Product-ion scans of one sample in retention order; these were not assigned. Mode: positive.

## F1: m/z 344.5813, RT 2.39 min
++++ (> 60 %): [136.0623]
++ (5–25 %): [112.0696, 119.0345, 132.0453, 159.0534, 261.1284]
+ (≤ 5 %): [175.0577, 178.0646, 232.0813, 262.1632]

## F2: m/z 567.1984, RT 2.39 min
++++ (> 60 %): [313.1432]
++ (5–25 %): [180.0892, 194.1060, 314.1352, 331.1523, 332.1559]
+ (≤ 5 %): [84.0800, 131.0521, 138.0573, 288.1483]

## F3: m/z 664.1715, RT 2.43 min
++++ (> 60 %): [437.1515, 566.1940]
+++ (25–60 %): [293.0979, 567.1968]
++ (5–25 %): [177.0319, 231.0415, 259.1101, 438.1547, 568.1945, 664.1749]

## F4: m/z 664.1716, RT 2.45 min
++++ (> 60 %): [437.1518, 566.1938]
+++ (25–60 %): [293.0977]
++ (5–25 %): [177.0320, 259.1106, 438.1545, 567.1953, 568.1964, 622.0281, 664.1696]

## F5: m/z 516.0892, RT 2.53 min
++++ (> 60 %): [136.0600]
++ (5–25 %): [129.1022, 137.0641, 139.0831, 185.0878, 211.1466, 216.0502, 313.1451, 330.0554, 445.7314]

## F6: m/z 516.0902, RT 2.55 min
++++ (> 60 %): [136.0613]
++ (5–25 %): [101.0672, 129.1044, 136.0270, 200.1392, 250.0920, 251.1067, 299.0903, 452.0659, 502.0663]

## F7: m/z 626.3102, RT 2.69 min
++++ (> 60 %): [623.0295]
+++ (25–60 %): [624.0344]
++ (5–25 %): [274.1315, 353.1871, 393.9654, 414.9675, 476.9955, 480.0036, 509.1719, 541.0070]

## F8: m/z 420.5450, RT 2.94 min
++++ (> 60 %): [136.0621]
++ (5–25 %): [83.0585, 129.0972, 137.0628, 159.0778, 218.1049, 243.0952, 348.0684, 395.0325, 412.9974]

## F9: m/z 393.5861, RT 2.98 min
++++ (> 60 %): [136.0612]
++ (5–25 %): [137.0649, 232.0818, 243.0876, 341.1257, 359.1342]
+ (≤ 5 %): [323.1160, 330.0529]

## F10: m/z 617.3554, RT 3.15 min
++++ (> 60 %): [129.0998, 201.1162, 477.9838, 540.0035]
+++ (25–60 %): [187.1078, 197.1347, 244.0992, 247.1330, 308.0851, 476.0046]

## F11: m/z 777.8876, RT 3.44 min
++++ (> 60 %): [316.1129, 387.1548]
+++ (25–60 %): [133.0588, 227.0661, 245.0743, 288.1185]
++ (5–25 %): [187.0721, 215.0992, 258.1076, 486.2193]

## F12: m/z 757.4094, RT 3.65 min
++++ (> 60 %): [284.1599]
+++ (25–60 %): [383.2282]
++ (5–25 %): [185.0911, 243.1337, 256.1648, 262.1046, 285.1620, 375.1853, 384.2286, 496.3141]

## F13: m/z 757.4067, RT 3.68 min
++++ (> 60 %): [284.1596]
+++ (25–60 %): [383.2281]
++ (5–25 %): [185.0903, 243.1347, 244.0936, 256.1655, 285.1604, 375.1932, 384.2319, 496.3127]

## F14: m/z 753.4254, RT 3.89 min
++++ (> 60 %): [383.2265]
++ (5–25 %): [150.0622, 186.0834, 286.1779, 294.1790, 313.1581, 384.2260, 387.1588, 564.3099, 660.7997]

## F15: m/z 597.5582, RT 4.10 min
++++ (> 60 %): [221.1284]
++ (5–25 %): [120.0819, 129.1026, 176.1084, 222.1315, 226.1197, 226.1533, 249.1211, 276.1658, 331.1624]

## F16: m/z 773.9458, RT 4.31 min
++++ (> 60 %): [480.2767]
+++ (25–60 %): [481.2797]
++ (5–25 %): [126.0216, 462.2660, 463.2690, 482.2756, 498.2873, 499.2922, 516.2986]
+ (≤ 5 %): [337.2530]

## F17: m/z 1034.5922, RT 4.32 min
++++ (> 60 %): [480.2768]
+++ (25–60 %): [481.2797, 498.2875]
++ (5–25 %): [462.2661, 463.2696, 482.2811, 499.2901, 516.2977, 1031.5900, 1032.5945]

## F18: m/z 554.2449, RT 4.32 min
++++ (> 60 %): [536.2363, 554.2471]
++ (5–25 %): [126.0217, 148.0013, 462.2729, 518.2311, 519.2297, 537.2391, 538.2367]
+ (≤ 5 %): [300.1246]

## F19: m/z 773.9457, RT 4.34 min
++++ (> 60 %): [480.2773]
+++ (25–60 %): [462.2666, 481.2801, 498.2876]
++ (5–25 %): [463.2722, 482.2800, 499.2923, 516.2983]
+ (≤ 5 %): [126.0219]

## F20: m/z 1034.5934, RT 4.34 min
++++ (> 60 %): [480.2769]
+++ (25–60 %): [481.2803, 498.2882]
++ (5–25 %): [462.2668, 463.2702, 482.2781, 499.2909, 516.2977, 1031.5912, 1032.5984]

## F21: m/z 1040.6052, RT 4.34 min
++++ (> 60 %): [480.2793, 1031.5914]
+++ (25–60 %): [481.2831, 498.2817, 499.2866, 516.2951, 1032.5905, 1033.5999]
++ (5–25 %): [482.2788, 538.2866]

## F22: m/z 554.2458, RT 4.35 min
++++ (> 60 %): [536.2314, 554.2476]
+++ (25–60 %): [518.2268]
++ (5–25 %): [126.0244, 148.0051, 355.2595, 480.2853, 500.2115, 501.2167, 537.2336]

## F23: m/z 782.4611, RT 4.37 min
++++ (> 60 %): [480.2798]
+++ (25–60 %): [462.2635, 498.2859]
++ (5–25 %): [129.1015, 463.2753, 481.2849, 516.3004, 517.2887, 538.2853, 539.2882]

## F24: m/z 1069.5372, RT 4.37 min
++++ (> 60 %): [480.2765]
+++ (25–60 %): [462.2717, 498.2893, 538.2748]
++ (5–25 %): [481.2845, 499.3003, 516.2993, 517.2954, 539.2731, 1032.5946]

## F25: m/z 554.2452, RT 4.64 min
++++ (> 60 %): [554.2433]
++ (5–25 %): [536.2327]
+ (≤ 5 %): [148.0044, 217.1604, 337.2434, 338.2534, 462.2629, 484.2527, 519.2377, 537.2391]

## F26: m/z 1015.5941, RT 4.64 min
++++ (> 60 %): [462.2641, 480.2763, 498.2869]
+++ (25–60 %): [463.2682, 516.2947]
++ (5–25 %): [337.2531, 464.2652, 481.2869, 499.2922, 517.2958]

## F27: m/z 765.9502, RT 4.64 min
++++ (> 60 %): [462.2645, 480.2772, 498.2863]
+++ (25–60 %): [463.2737, 516.2952]
++ (5–25 %): [464.2663, 481.2864, 499.2935, 500.2967, 517.3000]

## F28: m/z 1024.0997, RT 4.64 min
++++ (> 60 %): [498.2844, 516.2977]
+++ (25–60 %): [480.2797, 1015.5980, 1016.6019]
++ (5–25 %): [462.2760, 481.2874, 499.2960, 517.2990, 1017.5928]

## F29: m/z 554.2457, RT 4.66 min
++++ (> 60 %): [554.2462]
++ (5–25 %): [536.2386]
+ (≤ 5 %): [148.0012, 223.1519, 395.2585, 413.2690, 462.2600, 500.2162, 518.2269, 537.2479]

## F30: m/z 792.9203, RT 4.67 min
++++ (> 60 %): [462.2646]
+++ (25–60 %): [463.2657, 480.2736, 498.2910, 516.2983]
++ (5–25 %): [338.2401, 464.2769, 481.2817, 499.2887, 538.2786]

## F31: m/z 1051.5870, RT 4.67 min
++++ (> 60 %): [533.3245, 1031.5901]
+++ (25–60 %): [462.2673, 481.2763, 498.2838, 516.2922, 517.2972, 534.3299, 1032.5935, 1033.5940]

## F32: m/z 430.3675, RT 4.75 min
++++ (> 60 %): [430.3708]
++ (5–25 %): [127.0196, 211.1405, 220.2040, 241.1060, 260.1998, 262.2159, 412.3530]
+ (≤ 5 %): [109.1026, 293.2233]

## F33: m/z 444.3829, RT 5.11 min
++++ (> 60 %): [444.3842]
++ (5–25 %): [129.0770, 136.1073, 161.1331, 222.2217, 232.1691, 240.2284, 260.2008, 286.2208, 426.3773]

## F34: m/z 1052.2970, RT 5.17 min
++++ (> 60 %): [431.2731]
+++ (25–60 %): [432.2805, 644.0111]
++ (5–25 %): [217.1238, 300.1341, 355.2694, 373.2673, 391.2764, 437.2111, 848.0190]

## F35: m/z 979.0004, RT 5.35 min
++++ (> 60 %): [136.0745]
+++ (25–60 %): [120.0814, 159.0894, 173.1285]
++ (5–25 %): [130.0580, 132.0814, 137.0779, 301.1311, 622.0277, 786.6589]

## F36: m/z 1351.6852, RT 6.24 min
++++ (> 60 %): [688.3430]
+++ (25–60 %): [664.3458, 689.3460]
++ (5–25 %): [494.3251, 495.3326, 516.2991, 604.3024, 646.3394, 665.3447, 686.3283]

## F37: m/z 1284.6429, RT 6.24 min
++++ (> 60 %): [664.3450]
+++ (25–60 %): [665.3516]
++ (5–25 %): [494.3294, 495.3299, 580.2955, 628.3268, 629.3369, 646.3287, 647.3449, 666.3509]

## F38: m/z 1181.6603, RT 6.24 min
++++ (> 60 %): [494.3225]
++ (5–25 %): [184.0717, 495.3222, 516.3047]
+ (≤ 5 %): [496.3202, 517.3074, 518.3246]

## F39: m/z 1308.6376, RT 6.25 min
++++ (> 60 %): [688.3373]
+++ (25–60 %): [494.3237, 604.3069, 670.3378, 686.3291, 689.3528]
++ (5–25 %): [605.3058, 652.3205, 653.3243, 664.3416]

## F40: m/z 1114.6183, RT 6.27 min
++++ (> 60 %): [494.3248]
+++ (25–60 %): [495.3297]
++ (5–25 %): [361.2716, 385.2680]
+ (≤ 5 %): [104.1037, 476.3138, 496.3232, 516.3088, 568.2730, 664.3520]

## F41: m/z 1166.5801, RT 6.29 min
++++ (> 60 %): [361.2729]
+++ (25–60 %): [362.2758, 546.2814]
++ (5–25 %): [547.2821, 548.2962, 688.3472]
+ (≤ 5 %): [287.2283, 363.2839, 528.2700, 689.3566]

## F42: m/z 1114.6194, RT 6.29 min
++++ (> 60 %): [494.3217]
+++ (25–60 %): [495.3245]
++ (5–25 %): [184.0693, 361.2690, 385.2726, 386.2757, 495.2864, 546.2836, 568.2630, 570.2904]

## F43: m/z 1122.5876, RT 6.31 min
++++ (> 60 %): [361.2726, 502.2935]
+++ (25–60 %): [362.2767]
++ (5–25 %): [503.2962]
+ (≤ 5 %): [363.2750, 385.2700]

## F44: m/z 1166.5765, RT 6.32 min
++++ (> 60 %): [361.2721]
+++ (25–60 %): [546.2761, 548.2700]
++ (5–25 %): [287.2400, 362.2778, 385.2716, 502.2875, 547.2607, 549.2755, 643.2862]

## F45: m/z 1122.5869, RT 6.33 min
++++ (> 60 %): [361.2734, 502.2919]
+++ (25–60 %): [362.2758]
++ (5–25 %): [385.2722, 503.2979]
+ (≤ 5 %): [330.2681, 363.2838]

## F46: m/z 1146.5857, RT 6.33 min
++++ (> 60 %): [385.2718, 526.2927]
+++ (25–60 %): [386.2761]
++ (5–25 %): [524.2802, 527.2911]
+ (≤ 5 %): [337.2681, 361.2727, 387.2853, 528.2960, 643.2882]

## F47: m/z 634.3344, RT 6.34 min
++++ (> 60 %): [158.0791, 361.2721]
+++ (25–60 %): [140.0726, 176.0917]
++ (5–25 %): [129.0484, 133.1025, 173.0241, 203.1794, 220.0366, 287.2394]

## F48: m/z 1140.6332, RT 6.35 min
++++ (> 60 %): [520.3387]
+++ (25–60 %): [184.0730, 521.3412]
++ (5–25 %): [522.3446]

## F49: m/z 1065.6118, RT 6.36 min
++++ (> 60 %): [184.0722, 520.3390]
+++ (25–60 %): [521.3427, 544.3387]
++ (5–25 %): [522.3477, 542.3188, 545.3440, 1063.6729]
+ (≤ 5 %): [185.0768]

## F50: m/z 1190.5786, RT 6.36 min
++++ (> 60 %): [568.3374, 570.2798]
+++ (25–60 %): [184.0714, 385.2745, 571.2849]
++ (5–25 %): [311.2334, 361.2702, 520.3371, 544.3370, 568.2601]

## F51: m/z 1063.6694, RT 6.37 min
++++ (> 60 %): [184.0726, 520.3393, 544.3387]
+++ (25–60 %): [521.3414, 1063.6740]
++ (5–25 %): [185.0763, 545.3433]
+ (≤ 5 %): [522.3461, 546.3494]

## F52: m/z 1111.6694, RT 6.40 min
++++ (> 60 %): [184.0731, 544.3393]
+++ (25–60 %): [568.3373]
++ (5–25 %): [185.0760, 545.3412, 569.3452, 1111.6720]
+ (≤ 5 %): [502.2863, 546.3573, 566.3226]

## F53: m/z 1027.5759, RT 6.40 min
++++ (> 60 %): [502.2910, 526.2916]
+++ (25–60 %): [527.2957]
++ (5–25 %): [361.2726, 362.2771, 385.2733, 386.2753, 484.2854, 503.2949, 508.2829]

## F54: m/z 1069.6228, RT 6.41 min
++++ (> 60 %): [184.0726, 544.3390, 568.3400]
+++ (25–60 %): [526.2917]
++ (5–25 %): [502.2938, 503.2938, 527.2922, 545.3438, 566.3168, 569.3380]

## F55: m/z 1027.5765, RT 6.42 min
++++ (> 60 %): [526.2947]
+++ (25–60 %): [361.2690, 502.2920, 524.2703, 527.2913]
++ (5–25 %): [184.0723, 386.2776, 503.2976, 520.3447, 521.3445]

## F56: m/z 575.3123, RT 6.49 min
++++ (> 60 %): [313.2726]
+++ (25–60 %): [104.1063]
++ (5–25 %): [155.0089, 184.0754, 239.2365, 314.2751, 315.2751]
+ (≤ 5 %): [335.0657, 388.2826, 393.2391]

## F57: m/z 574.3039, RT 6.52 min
++++ (> 60 %): [184.0735, 313.2740]
++ (5–25 %): [86.0989, 98.9841, 124.9974, 155.0114, 185.0756, 186.0763, 314.2725]
+ (≤ 5 %): [95.0845]

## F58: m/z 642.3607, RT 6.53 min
++++ (> 60 %): [339.2879]
+++ (25–60 %): [188.0906]
++ (5–25 %): [122.0592, 140.0694, 152.0701, 206.0997, 220.0360, 294.0718, 340.2916, 558.3167]

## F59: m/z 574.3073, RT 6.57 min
++++ (> 60 %): [313.2731]
++ (5–25 %): [98.9836, 109.1002, 155.0083, 184.0722, 314.2727, 315.2777]
+ (≤ 5 %): [104.1027, 145.0982, 261.0370]

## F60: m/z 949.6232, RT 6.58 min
++++ (> 60 %): [184.0728, 496.3395]
++ (5–25 %): [185.0774, 497.3398]
+ (≤ 5 %): [454.2941]

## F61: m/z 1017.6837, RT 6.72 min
++++ (> 60 %): [184.0724, 496.3383, 522.3536]
+++ (25–60 %): [523.3555, 1017.6826]
++ (5–25 %): [104.1065, 185.0745, 497.3437, 518.3248]
+ (≤ 5 %): [625.4570]

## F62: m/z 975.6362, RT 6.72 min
++++ (> 60 %): [496.3382]
++ (5–25 %): [184.0726, 497.3441]
+ (≤ 5 %): [498.3451]

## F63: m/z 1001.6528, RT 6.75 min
++++ (> 60 %): [184.0724, 522.3543]
+++ (25–60 %): [523.3585]
++ (5–25 %): [524.3526]
+ (≤ 5 %): [104.1083, 185.0729, 518.3158, 520.3372]

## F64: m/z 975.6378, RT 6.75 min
++++ (> 60 %): [496.3373]
+++ (25–60 %): [184.0733, 497.3359]
++ (5–25 %): [120.0790, 185.1633, 498.3405, 522.3524, 544.3330, 592.3341]
+ (≤ 5 %): [103.0564]

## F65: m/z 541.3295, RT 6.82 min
++++ (> 60 %): [104.1077, 485.2638]
+++ (25–60 %): [184.0738]
++ (5–25 %): [86.0961, 105.1106, 146.9812, 240.0980, 339.2875, 504.3437, 541.3238]

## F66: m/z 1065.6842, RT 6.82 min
++++ (> 60 %): [522.3570, 544.3362, 1065.6904]
+++ (25–60 %): [104.1087, 523.3550, 545.3418]
++ (5–25 %): [184.0694, 518.3259, 546.3446, 547.3558]

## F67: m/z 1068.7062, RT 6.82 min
++++ (> 60 %): [522.3572, 544.3370]
+++ (25–60 %): [104.1074, 545.3370, 546.3524]
++ (5–25 %): [184.0736, 485.2623, 523.3599, 1065.6979, 1066.6860]

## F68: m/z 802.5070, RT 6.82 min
++++ (> 60 %): [104.1066, 184.0719]
+++ (25–60 %): [544.3334]
++ (5–25 %): [274.0982, 485.2635, 522.3499, 541.3383, 545.3408]
+ (≤ 5 %): [86.0966, 215.1050]

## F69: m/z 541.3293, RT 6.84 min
++++ (> 60 %): [104.1068, 485.2627]
++ (5–25 %): [146.9822, 184.0721, 339.2870, 486.2624, 504.3466, 505.3472]
+ (≤ 5 %): [240.0997, 504.2803]

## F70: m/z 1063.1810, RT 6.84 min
++++ (> 60 %): [522.3604, 544.3372]
+++ (25–60 %): [104.1074, 545.3428]
++ (5–25 %): [200.1009, 536.3691, 545.2972, 546.2725, 546.3400, 943.1042]

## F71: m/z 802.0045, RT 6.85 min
++++ (> 60 %): [104.1054, 184.0710]
+++ (25–60 %): [544.3388]
++ (5–25 %): [105.0952, 105.1105, 485.2619, 505.3535, 522.3484, 545.3491, 801.9949]

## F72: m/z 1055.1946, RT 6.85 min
++++ (> 60 %): [522.3586]
+++ (25–60 %): [523.3583, 1043.7008, 1044.6970]
++ (5–25 %): [104.1115, 184.0718, 544.3369, 545.3426, 1044.6307, 1045.6912]

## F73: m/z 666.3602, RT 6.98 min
++++ (> 60 %): [622.0286]
++ (5–25 %): [117.0558, 184.0732, 188.0947, 228.0850, 326.0673, 461.2613, 462.2670, 540.0010, 623.0409]

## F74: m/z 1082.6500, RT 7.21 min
++++ (> 60 %): [482.3215]
++ (5–25 %): [310.3135, 341.3063, 464.3142, 483.3209]
+ (≤ 5 %): [342.3220, 421.1926, 484.3152, 504.3238]

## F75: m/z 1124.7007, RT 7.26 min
++++ (> 60 %): [184.0721, 524.3719]
++ (5–25 %): [104.1038, 185.0725, 421.2689, 525.3771, 526.3148, 546.3499]
+ (≤ 5 %): [260.0573, 524.2806]

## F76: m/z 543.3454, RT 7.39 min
++++ (> 60 %): [104.1056, 487.2774]
+++ (25–60 %): [184.0736]
++ (5–25 %): [146.9817, 240.1001, 341.3073, 488.2784, 506.3613]
+ (≤ 5 %): [507.3608, 543.3469]

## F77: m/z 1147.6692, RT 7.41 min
++++ (> 60 %): [546.3505]
+++ (25–60 %): [104.1068]
++ (5–25 %): [105.1157, 487.2798, 524.3658, 525.3810, 547.3567]
+ (≤ 5 %): [337.2540, 506.3446]

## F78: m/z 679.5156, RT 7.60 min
++++ (> 60 %): [351.2507]
++ (5–25 %): [184.0786, 352.2525]
+ (≤ 5 %): [102.0938, 218.0349, 351.1934]

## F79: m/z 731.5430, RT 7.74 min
++++ (> 60 %): [377.2667]
+++ (25–60 %): [184.0717, 378.2700]
++ (5–25 %): [379.2741]
+ (≤ 5 %): [253.9459, 377.1717]

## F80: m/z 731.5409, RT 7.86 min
++++ (> 60 %): [184.0736]
+++ (25–60 %): [377.2636]
++ (5–25 %): [185.0750, 342.1848, 378.2690]
+ (≤ 5 %): [138.0566, 183.0290, 193.1582, 374.2484]

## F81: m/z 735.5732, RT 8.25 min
++++ (> 60 %): [184.0720, 379.2798]
++ (5–25 %): [343.1915, 349.2153, 380.2776, 381.2825]
+ (≤ 5 %): [124.9934, 379.1973]

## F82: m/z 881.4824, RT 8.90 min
++++ (> 60 %): [305.9787]
+++ (25–60 %): [283.9958, 284.9970]
++ (5–25 %): [184.0686, 267.9504, 268.0024, 286.0038, 306.9836, 322.0231, 881.4781]

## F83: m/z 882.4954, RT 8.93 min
++++ (> 60 %): [305.9794]
+++ (25–60 %): [268.0020]
++ (5–25 %): [283.0146, 283.9946, 285.0013, 306.9757, 322.0104, 579.5205, 580.5372, 880.4704]

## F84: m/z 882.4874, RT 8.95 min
++++ (> 60 %): [305.9792]
+++ (25–60 %): [268.0026, 283.9991]
++ (5–25 %): [239.2307, 284.9967, 286.0013, 306.9768, 506.2339, 579.5276, 880.4847]

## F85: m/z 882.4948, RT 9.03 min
++++ (> 60 %): [305.9791]
+++ (25–60 %): [268.0024, 283.9989]
++ (5–25 %): [184.0747, 283.0166, 286.0017, 306.9826, 580.5310, 603.5381, 880.4742]

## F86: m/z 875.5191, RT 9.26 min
++++ (> 60 %): [283.9984]
+++ (25–60 %): [268.0003]
++ (5–25 %): [184.0699, 266.9915, 269.0071, 284.9929, 305.9828, 575.5094, 576.5089, 579.5280]

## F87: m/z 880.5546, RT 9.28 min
++++ (> 60 %): [283.9986]
+++ (25–60 %): [305.9797]
++ (5–25 %): [102.0905, 184.0684, 268.0046, 285.0024, 306.9846, 322.0097, 579.5341, 580.5376]

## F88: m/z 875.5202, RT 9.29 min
++++ (> 60 %): [268.0054, 284.0004]
+++ (25–60 %): [184.0715, 575.5017]
++ (5–25 %): [269.0025, 285.0038, 322.0303, 576.5132, 579.5104, 579.5458]

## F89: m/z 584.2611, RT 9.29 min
++++ (> 60 %): [299.1395]
+++ (25–60 %): [286.1308]
++ (5–25 %): [227.1140, 269.1066, 287.1358, 300.1421]
+ (≤ 5 %): [211.0887, 239.1197, 271.1095, 584.2646]

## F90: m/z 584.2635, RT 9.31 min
++++ (> 60 %): [299.1385]
+++ (25–60 %): [286.1298]
++ (5–25 %): [227.1159, 287.1365, 300.1420]
+ (≤ 5 %): [269.1042, 271.1085]

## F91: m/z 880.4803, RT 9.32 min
++++ (> 60 %): [268.0064, 283.9955]
++ (5–25 %): [285.0001, 305.9821, 322.0134, 562.2654, 578.2590, 579.5354, 862.5292, 880.4739]

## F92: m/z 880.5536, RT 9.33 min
++++ (> 60 %): [268.0042, 283.9992]
+++ (25–60 %): [305.9794]
++ (5–25 %): [184.0717, 285.0010, 306.9791, 322.0143, 562.2563, 579.5341, 580.5422]

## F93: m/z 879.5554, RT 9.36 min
++++ (> 60 %): [283.9998]
+++ (25–60 %): [268.0021, 305.9803, 579.5367]
++ (5–25 %): [184.0720, 269.0073, 281.9856, 285.0019, 286.0005, 322.0160]

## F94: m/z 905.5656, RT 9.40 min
++++ (> 60 %): [268.0015, 284.0004, 305.9813]
++ (5–25 %): [284.9967, 313.2758, 322.0159, 599.5024, 600.5096, 605.5600, 627.5262]

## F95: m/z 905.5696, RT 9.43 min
++++ (> 60 %): [268.0034, 283.9956]
+++ (25–60 %): [305.9800, 599.5015]
++ (5–25 %): [184.0706, 203.1760, 281.9786, 284.9981, 606.5463, 627.5398]

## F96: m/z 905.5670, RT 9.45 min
++++ (> 60 %): [283.9974, 305.9796]
+++ (25–60 %): [268.0030, 600.5126]
++ (5–25 %): [269.0016, 284.9985, 322.0147, 323.0127, 599.5025, 627.5330]

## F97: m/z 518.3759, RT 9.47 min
++++ (> 60 %): [361.1930]
+++ (25–60 %): [305.1290, 362.1938]
++ (5–25 %): [249.0679, 417.2510, 473.3121, 474.3169]
+ (≤ 5 %): [306.1353, 307.1341, 418.2188]

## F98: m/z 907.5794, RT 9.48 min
++++ (> 60 %): [283.9970, 305.9801]
+++ (25–60 %): [268.0017]
++ (5–25 %): [184.0697, 283.0246, 284.9977, 322.0129, 600.5013, 605.5499, 627.5066]

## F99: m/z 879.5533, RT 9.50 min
++++ (> 60 %): [268.0049, 283.9984]
+++ (25–60 %): [269.0028, 305.9828, 580.5367]
++ (5–25 %): [184.0743, 284.9991, 322.0145, 579.5356, 599.5048]

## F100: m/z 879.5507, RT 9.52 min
++++ (> 60 %): [268.0015, 283.9982, 305.9800]
++ (5–25 %): [184.0735, 269.0044, 281.9832, 285.0000, 322.0224, 579.5253, 580.5387]

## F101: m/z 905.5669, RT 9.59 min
++++ (> 60 %): [268.0019, 283.9979]
+++ (25–60 %): [284.9990, 305.9787]
++ (5–25 %): [269.0013, 303.9845, 322.0157, 599.4967, 605.5571, 627.5351]

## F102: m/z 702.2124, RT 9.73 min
++++ (> 60 %): [355.0687]
+++ (25–60 %): [223.0641, 285.0089, 299.0594, 356.0746, 357.0682, 359.0276, 429.0931]
++ (5–25 %): [224.0650, 371.1014]

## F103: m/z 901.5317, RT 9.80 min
++++ (> 60 %): [283.9972]
+++ (25–60 %): [268.0027, 285.0031, 305.9775, 599.5034]
++ (5–25 %): [321.9998, 562.2590, 596.2618, 600.5181, 627.5504]

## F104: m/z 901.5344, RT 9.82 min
++++ (> 60 %): [283.9998]
+++ (25–60 %): [184.0727, 268.0018]
++ (5–25 %): [281.9960, 284.9927, 313.2779, 322.0125, 562.2513, 599.5044, 627.5266]

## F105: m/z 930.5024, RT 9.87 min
++++ (> 60 %): [184.0732, 283.9985]
+++ (25–60 %): [284.9926, 305.9803, 625.5088]
++ (5–25 %): [185.0765, 268.0023, 325.0025, 626.5214, 762.6033]

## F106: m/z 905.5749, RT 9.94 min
++++ (> 60 %): [268.0018, 283.9956]
+++ (25–60 %): [305.9822]
++ (5–25 %): [184.0745, 269.0008, 284.9988, 322.0162, 324.9928, 605.5610, 627.5322]

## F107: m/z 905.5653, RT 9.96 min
++++ (> 60 %): [283.9985]
+++ (25–60 %): [268.0038, 284.9999, 305.9774]
++ (5–25 %): [184.0731, 269.0005, 281.9951, 579.5369, 605.5458, 627.5272]

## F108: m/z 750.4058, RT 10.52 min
++++ (> 60 %): [709.3793]
+++ (25–60 %): [710.3834, 711.3854]
++ (5–25 %): [712.3748]
+ (≤ 5 %): [709.2939, 713.3992]

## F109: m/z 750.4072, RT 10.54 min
++++ (> 60 %): [709.3799]
+++ (25–60 %): [710.3770, 711.3793]
++ (5–25 %): [712.3751]
+ (≤ 5 %): [184.0713]

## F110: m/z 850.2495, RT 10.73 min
++++ (> 60 %): [355.0708]
+++ (25–60 %): [299.0607, 356.0700, 371.1050, 429.0902]
++ (5–25 %): [223.0613, 281.0507, 357.0649, 359.0343, 373.0998]

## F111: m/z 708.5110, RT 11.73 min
++++ (> 60 %): [551.3281, 607.3907]
+++ (25–60 %): [495.2679, 663.4525, 664.4562]
++ (5–25 %): [496.2716, 552.3284, 608.4046, 609.3860, 665.4715]

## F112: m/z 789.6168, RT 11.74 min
++++ (> 60 %): [184.0727]
++ (5–25 %): [124.0881, 125.0888, 185.0714, 551.3196]
+ (≤ 5 %): [164.0112, 184.0266, 552.3489, 602.5230, 607.3961]

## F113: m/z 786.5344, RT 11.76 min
++++ (> 60 %): [184.0727]
+++ (25–60 %): [124.0862]
++ (5–25 %): [146.9802, 496.2669, 551.3299, 552.3167, 607.3925, 608.3915, 663.4623, 664.4455]

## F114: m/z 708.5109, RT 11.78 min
++++ (> 60 %): [495.2660, 551.3276, 607.3903]
+++ (25–60 %): [552.3326, 608.3968, 663.4542, 664.4568]
++ (5–25 %): [439.2047, 496.2702, 553.3355]

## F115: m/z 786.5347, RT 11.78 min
++++ (> 60 %): [124.0860, 184.0714]
++ (5–25 %): [123.0789, 125.0912, 495.2640, 551.3391, 607.3824, 608.3889, 663.4453, 664.4708]

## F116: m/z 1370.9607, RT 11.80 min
++++ (> 60 %): [708.5074]
+++ (25–60 %): [663.4556, 709.5140]
++ (5–25 %): [664.4390, 708.3875, 710.5157]

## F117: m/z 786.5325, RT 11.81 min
++++ (> 60 %): [124.0871, 184.0722]
+++ (25–60 %): [551.3251]
++ (5–25 %): [125.0887, 495.2681, 607.3915, 608.3951, 663.4553, 664.4491]
+ (≤ 5 %): [496.2562]

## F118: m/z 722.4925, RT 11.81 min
++++ (> 60 %): [551.3237, 685.4332]
+++ (25–60 %): [495.2629, 607.3860, 663.4556]
++ (5–25 %): [496.2682, 552.3249, 608.3955, 609.3907, 664.4496]

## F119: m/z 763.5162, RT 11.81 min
++++ (> 60 %): [184.0714]
+++ (25–60 %): [101.0703]
++ (5–25 %): [98.0700, 102.1296]
+ (≤ 5 %): [124.9979, 185.0852]

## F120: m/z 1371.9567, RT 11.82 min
++++ (> 60 %): [708.5150]
+++ (25–60 %): [709.5120]
++ (5–25 %): [663.4604, 664.4617, 665.4557, 710.5187]

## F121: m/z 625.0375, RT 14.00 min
++++ (> 60 %): [622.0287]
+++ (25–60 %): [623.0323]
++ (5–25 %): [477.9898, 540.0070]
+ (≤ 5 %): [393.9668, 455.9878, 475.9941, 541.0082, 558.0154]

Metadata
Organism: Mus musculus
Instrument: maXis
Study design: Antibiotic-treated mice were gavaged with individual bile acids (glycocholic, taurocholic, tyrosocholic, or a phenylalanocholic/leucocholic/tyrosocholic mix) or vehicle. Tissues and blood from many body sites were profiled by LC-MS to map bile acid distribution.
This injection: health: healthy; material: liver; treatment: gavage of Taurocholic acid; extract: methanol-water (7:3); background: antibiotic treated (ampicillin, vancomycin, neomycin, metronidazole); method: C18 reverse phase, ESI positive, maXis Impact HD
Study: Antibiotic Mice All Tissue
Accession: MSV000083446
